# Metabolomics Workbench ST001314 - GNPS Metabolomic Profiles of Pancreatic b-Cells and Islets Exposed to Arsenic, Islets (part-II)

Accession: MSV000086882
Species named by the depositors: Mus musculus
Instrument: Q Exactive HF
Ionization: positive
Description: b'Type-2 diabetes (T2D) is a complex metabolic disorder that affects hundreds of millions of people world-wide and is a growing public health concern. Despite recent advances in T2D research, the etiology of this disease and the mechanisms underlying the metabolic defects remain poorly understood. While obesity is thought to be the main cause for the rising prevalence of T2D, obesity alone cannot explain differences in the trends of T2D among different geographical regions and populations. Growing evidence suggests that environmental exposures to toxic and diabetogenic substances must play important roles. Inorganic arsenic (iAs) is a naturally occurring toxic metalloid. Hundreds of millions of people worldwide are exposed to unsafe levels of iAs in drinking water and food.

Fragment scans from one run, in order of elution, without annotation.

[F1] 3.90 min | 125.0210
78.996  4
88.953  25
93.013  15
97.008  15
106.965  4
111.023  100
125.020  3

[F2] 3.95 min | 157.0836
74.931  5
84.959  16
88.952  100
92.900  9
92.949  18
97.065  5
106.963  16
110.959  5
112.966  12
114.971  13
115.970  7
124.973  7
128.986  16
129.986  9
142.938  9
143.000  13
144.001  7
155.002  5

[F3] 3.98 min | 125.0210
69.034  3
78.997  5
79.055  4
88.952  25
90.998  3
93.013  13
96.068  3
97.008  21
97.064  3
106.964  5
108.044  6
111.023  100

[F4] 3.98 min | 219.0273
84.960  7
154.940  5
156.992  3
172.953  9
172.984  3
173.013  5
175.001  15
186.965  3
186.996  14
187.029  5
189.014  2
190.957  5
190.996  16
203.143  5
204.977  3
205.011  100
206.979  6
219.025  11

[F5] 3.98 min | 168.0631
71.929  12
72.937  23
84.960  100
85.963  48
86.954  18
90.948  48
102.948  17
102.970  18
104.963  53
105.935  19
106.943  30
107.950  13
108.959  41
122.974  21
123.945  15
132.958  15
149.959  13
150.969  25

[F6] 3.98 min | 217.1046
84.959  6
141.022  2
159.033  2
167.002  2
170.990  2
173.005  4
183.912  3
184.972  2
185.009  16
186.969  2
188.924  2
189.001  7
198.988  2
199.023  5
202.964  4
203.017  37
204.018  2
217.104  100

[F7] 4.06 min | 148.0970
84.960  100
88.076  3
97.008  4
102.970  19
106.992  4
111.023  9
120.981  5
121.026  3
125.002  8
139.018  2
148.094  3

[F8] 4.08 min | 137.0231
74.096  74
84.960  100
88.953  38
93.071  3
96.078  5
102.970  22
106.963  6
111.023  10
112.966  3
114.089  13
120.981  7
121.042  3
125.041  3

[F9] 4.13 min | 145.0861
56.965  4
84.960  100
98.987  14
102.970  17
116.997  19
120.981  4
130.982  10
135.008  16

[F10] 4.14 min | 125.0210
56.965  3
78.997  4
79.054  4
88.953  22
93.013  12
97.007  17
97.064  4
111.023  100

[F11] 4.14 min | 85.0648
56.965  52
68.024  4
71.952  100
85.065  25

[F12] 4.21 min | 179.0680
56.942  21
72.937  36
74.953  25
84.959  70
90.948  76
103.940  20
104.963  100
118.943  61
119.018  37
122.974  50
132.959  54
136.953  60
146.971  18
146.995  26
147.966  24
150.967  63
159.013  29
164.949  30

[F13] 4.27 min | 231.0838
84.959  9
144.996  3
164.984  4
168.974  5
183.912  20
184.969  7
185.009  6
188.925  6
198.986  22
199.022  4
199.943  5
201.921  10
203.022  16
203.938  5
213.959  6
217.037  12
217.953  14
231.083  100

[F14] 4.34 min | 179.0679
72.937  18
74.953  16
84.960  35
90.948  42
103.939  14
104.963  50
118.942  33
119.018  22
122.974  21
132.958  23
132.970  12
136.952  33
146.994  13
147.965  13
150.968  38
159.012  19
164.948  15
179.064  100

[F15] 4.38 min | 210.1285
122.090  5
123.096  2
136.106  3
137.112  2
147.099  3
148.106  10
149.079  14
149.111  4
150.085  54
151.091  26
163.117  5
164.124  5
173.080  3
174.085  3
191.089  27
192.095  100
193.102  47
210.128  3

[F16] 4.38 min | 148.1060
84.960  31
88.076  1
97.008  1
102.970  6
106.992  1
111.023  2
120.090  2
120.981  1
121.029  1
121.083  13
125.002  2
139.019  1
148.106  100

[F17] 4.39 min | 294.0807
56.965  6
84.960  6
178.047  8
179.054  7
196.059  5
197.064  5
219.074  5
220.081  5
221.090  4
247.070  5
248.076  9
248.900  3
265.079  39
266.086  100
267.089  5
283.090  13
284.096  34
294.079  6

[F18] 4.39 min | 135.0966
84.960  95
102.970  4
120.077  3
135.097  100

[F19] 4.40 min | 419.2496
148.106  4
149.079  4
150.085  18
151.091  10
163.117  3
164.123  2
191.089  26
192.095  100
193.101  46
194.105  2
210.128  69
211.131  4

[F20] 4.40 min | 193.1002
84.959  4
122.089  4
123.096  6
124.099  12
148.104  5
149.110  4
150.085  11
150.115  19
151.091  31
152.094  100
153.096  3
175.087  5
176.093  3

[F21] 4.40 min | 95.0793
62.929  3
67.054  8
68.049  3
68.057  5
95.079  100

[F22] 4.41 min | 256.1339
84.960  10
124.091  13
135.096  11
150.085  100
151.091  50
152.096  8
162.107  12
178.104  6
180.118  10
196.921  7
200.918  7
208.112  28
209.120  9
214.932  8
216.914  6
224.105  10
225.116  9
242.929  45

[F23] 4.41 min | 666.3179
192.095  22
193.102  11
210.128  18
248.078  15
265.078  51
266.085  67
267.090  25
283.088  12
284.095  22
285.099  9
411.164  10
412.172  9
438.155  9
439.164  10
455.186  23
456.190  77
457.195  100
458.201  16

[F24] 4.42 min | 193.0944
84.960  13
122.090  4
123.095  6
124.100  12
148.105  6
149.110  4
150.085  13
150.116  18
151.091  30
152.094  100
153.096  3
174.083  3
175.088  5
176.093  3

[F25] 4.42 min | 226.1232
84.959  2
90.976  2
134.090  10
135.063  2
135.096  6
136.069  9
151.089  2
161.075  2
161.104  6
162.084  26
162.107  2
163.090  12
179.111  50
180.118  100
181.120  4
209.098  3
212.963  3
226.123  57

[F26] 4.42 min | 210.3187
122.090  4
136.106  3
137.112  2
147.099  3
148.105  7
149.079  13
149.111  4
150.085  47
151.091  24
163.118  5
164.123  5
191.089  24
192.095  100
193.101  50
194.105  4

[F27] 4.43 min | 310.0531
133.084  13
134.090  46
135.098  48
136.105  27
137.111  27
147.099  14
148.106  48
149.112  20
248.031  20
263.906  18
264.027  16
277.920  13
281.051  88
282.058  100
291.014  10
292.018  47
293.029  19
310.053  48

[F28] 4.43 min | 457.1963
178.048  8
197.064  8
219.077  8
247.069  7
248.076  12
265.079  70
266.086  100
266.148  7
267.091  35
283.090  18
284.097  31
285.101  9
321.092  10
411.170  7
438.156  14
439.164  16
455.183  16
457.199  23

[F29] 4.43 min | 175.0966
82.942  6
84.960  3
92.949  4
98.959  13
100.952  2
111.045  6
115.075  5
118.964  11
132.979  14
143.000  2
143.069  3
146.994  7
147.095  4
158.991  5
160.960  4
161.010  100
161.977  3
162.013  3

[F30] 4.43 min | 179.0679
72.937  19
84.960  33
90.948  43
104.963  49
118.943  27
119.018  19
122.974  20
132.959  31
134.090  29
136.070  14
136.953  32
148.105  14
149.112  24
150.967  29
151.092  25
162.085  31
164.100  46
179.064  100

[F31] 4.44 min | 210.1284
70.996  2
136.105  4
148.106  8
149.079  13
149.109  3
150.085  48
151.091  22
152.047  2
163.117  5
164.122  4
173.076  2
174.084  2
191.090  28
192.095  100
193.102  46
193.141  3
210.125  2

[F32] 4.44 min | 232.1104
56.007  3
63.970  3
96.005  9
97.012  10
128.910  3
172.945  3
183.911  12
186.084  9
187.029  7
187.088  4
199.943  5
214.078  11
215.083  5
217.955  5
219.027  4
232.110  100

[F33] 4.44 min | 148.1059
84.960  100
88.075  2
102.970  10
106.992  3
111.023  7
121.029  3
121.083  14
125.002  4
148.106  55

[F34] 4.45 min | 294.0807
84.960  21
174.901  16
178.048  7
192.912  16
208.886  6
210.920  7
218.870  9
220.907  9
236.880  7
248.077  10
248.902  44
265.080  39
266.085  100
266.910  34
279.916  20
283.091  13
284.096  42
294.084  6

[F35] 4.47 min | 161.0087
80.945  10
84.960  10
92.950  15
96.938  35
98.959  10
114.948  27
115.014  38
116.966  23
118.964  12
127.034  15
129.031  36
130.982  12
132.957  43
132.980  18
146.973  21
146.994  78
159.013  100
161.010  53

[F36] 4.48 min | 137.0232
74.096  73
84.960  100
88.952  47
97.064  3
102.970  22
106.963  8
111.023  13
114.088  13
120.981  6
125.039  4

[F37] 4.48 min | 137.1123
72.937  40
74.953  10
84.959  14
86.954  44
86.965  13
90.947  83
102.948  18
104.963  91
106.944  11
108.959  18
109.065  14
118.942  10
118.982  14
119.018  13
120.045  12
121.970  19
122.974  42
137.112  100

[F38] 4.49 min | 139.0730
74.096  100
84.960  84
88.952  37
93.070  3
96.078  8
97.064  3
102.970  16
106.963  6
111.023  10
112.965  4
114.089  17
120.981  5
125.038  3
139.076  7

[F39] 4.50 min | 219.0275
56.965  11
84.959  8
112.991  4
115.006  10
133.017  26
151.028  12
154.941  5
156.990  4
172.949  9
175.001  17
186.995  14
187.029  7
189.044  4
190.996  16
191.059  46
203.142  4
205.011  100
209.070  11

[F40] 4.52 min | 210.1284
122.090  4
123.096  2
136.107  2
137.112  2
147.099  3
148.105  8
149.079  11
149.111  4
150.085  47
151.091  21
163.116  4
164.124  5
173.077  2
174.085  3
191.089  26
192.096  100
193.101  48
194.106  3

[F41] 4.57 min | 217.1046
56.965  1
84.959  3
141.022  2
154.996  2
159.033  1
169.008  1
170.990  2
173.004  4
183.912  1
185.007  13
187.021  1
189.001  7
198.984  2
199.022  2
201.922  1
202.965  3
203.018  38
217.104  100

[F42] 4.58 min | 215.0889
74.096  7
84.959  9
132.903  10
141.000  3
142.003  5
159.030  6
169.018  4
172.953  4
173.797  3
182.904  17
182.937  5
186.936  3
187.025  17
200.951  6
200.988  3
202.041  3
205.039  8
215.089  100

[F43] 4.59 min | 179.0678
56.942  24
72.937  41
74.952  25
84.959  73
90.948  90
103.939  26
104.963  100
118.942  59
119.018  54
122.974  47
132.958  63
136.953  69
146.994  24
147.021  24
147.965  35
150.968  78
159.014  43
164.947  27

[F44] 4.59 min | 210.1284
84.959  2
122.090  4
136.107  2
145.967  4
148.106  8
149.079  13
149.111  3
150.085  47
150.969  3
151.039  4
151.091  21
163.117  4
163.977  4
164.124  4
173.079  2
191.089  26
192.096  100
193.102  45

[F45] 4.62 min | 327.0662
98.984  14
174.992  4
194.998  5
213.008  100
214.012  4
327.066  75

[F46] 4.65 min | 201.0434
84.959  7
106.943  18
108.959  27
114.054  7
116.966  9
130.981  11
132.903  12
136.954  7
144.013  25
144.997  36
154.965  31
159.013  100
169.015  9
172.948  14
182.901  10
186.968  15
187.021  94
190.960  7

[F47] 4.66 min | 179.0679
72.937  8
74.952  6
84.959  12
90.948  10
103.940  6
104.963  16
116.961  4
118.942  11
119.019  7
132.955  11
136.953  8
146.994  4
147.020  4
147.965  6
150.969  8
159.013  6
164.949  4
179.066  100

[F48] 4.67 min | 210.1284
84.960  4
104.964  3
122.091  4
132.959  3
145.966  6
148.106  6
149.079  11
150.085  43
150.968  6
151.039  6
151.091  19
163.117  5
163.978  7
177.966  3
177.995  3
191.089  22
192.096  100
193.101  44

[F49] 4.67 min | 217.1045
84.959  4
141.023  2
144.998  2
154.996  3
159.034  2
170.991  2
173.006  7
183.913  2
184.972  2
185.008  14
186.968  2
187.019  2
189.001  8
198.986  2
199.022  3
202.964  4
203.018  42
217.104  100

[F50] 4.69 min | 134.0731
84.960  100
102.970  17
120.981  4

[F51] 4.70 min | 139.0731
74.096  100
84.960  85
88.952  39
90.952  3
91.984  2
96.079  6
97.065  4
102.970  18
106.963  7
111.023  12
114.089  18
120.980  4
125.039  4
139.076  10

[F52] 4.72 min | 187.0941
80.945  14
98.956  5
108.959  4
113.018  4
116.966  24
130.981  9
131.953  9
140.940  4
141.014  10
144.961  6
144.997  22
146.976  4
154.985  8
159.012  4
159.984  11
172.992  61
173.993  4
187.094  100

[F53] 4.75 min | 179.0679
72.937  10
74.952  7
84.960  20
86.955  6
90.948  24
103.939  8
104.963  26
118.942  18
119.018  13
121.950  6
122.973  12
132.955  18
136.953  20
146.994  6
147.966  7
150.968  18
159.013  10
179.065  100

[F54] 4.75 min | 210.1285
84.959  5
122.090  4
132.959  7
145.966  12
148.106  7
149.079  11
149.961  4
150.085  43
150.969  9
151.039  11
151.092  20
163.975  12
164.121  4
177.966  5
179.068  4
191.089  24
192.096  100
193.101  43

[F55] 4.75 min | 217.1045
84.959  5
129.069  2
154.995  2
157.016  7
159.032  3
160.068  2
170.989  3
173.006  7
175.026  7
185.008  14
186.969  3
187.022  2
188.924  2
189.003  9
199.022  3
202.964  4
203.017  49
217.104  100

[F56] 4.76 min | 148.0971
84.960  100
88.076  4
97.007  2
102.970  17
106.991  2
111.023  7
120.981  4
121.026  2
125.003  5

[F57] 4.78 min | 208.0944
84.960  100
98.986  9
102.970  16
116.998  7
131.001  6
144.993  19
149.012  9
149.059  10
150.084  4
163.002  39
177.006  6
179.956  5
181.005  5
190.084  3
191.089  6
192.094  6
193.971  4
208.094  81

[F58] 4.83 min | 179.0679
72.937  10
74.953  11
84.960  33
86.955  8
90.948  28
104.963  33
118.943  19
119.017  17
122.975  13
132.959  23
136.953  20
146.994  10
147.020  7
147.966  9
150.967  22
159.014  12
164.948  8
179.064  100

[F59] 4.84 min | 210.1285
84.959  13
90.947  7
104.964  7
105.935  7
132.958  7
145.967  20
148.105  6
149.079  9
150.085  50
150.968  15
151.039  19
151.091  17
163.975  22
177.963  6
177.993  8
191.089  21
192.096  100
193.102  42

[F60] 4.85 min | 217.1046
84.959  5
99.043  2
144.998  2
154.995  3
157.018  2
170.989  4
173.005  5
173.079  2
183.911  2
185.006  20
186.969  3
189.000  12
189.040  3
199.022  5
202.963  6
203.017  53
204.018  3
217.104  100
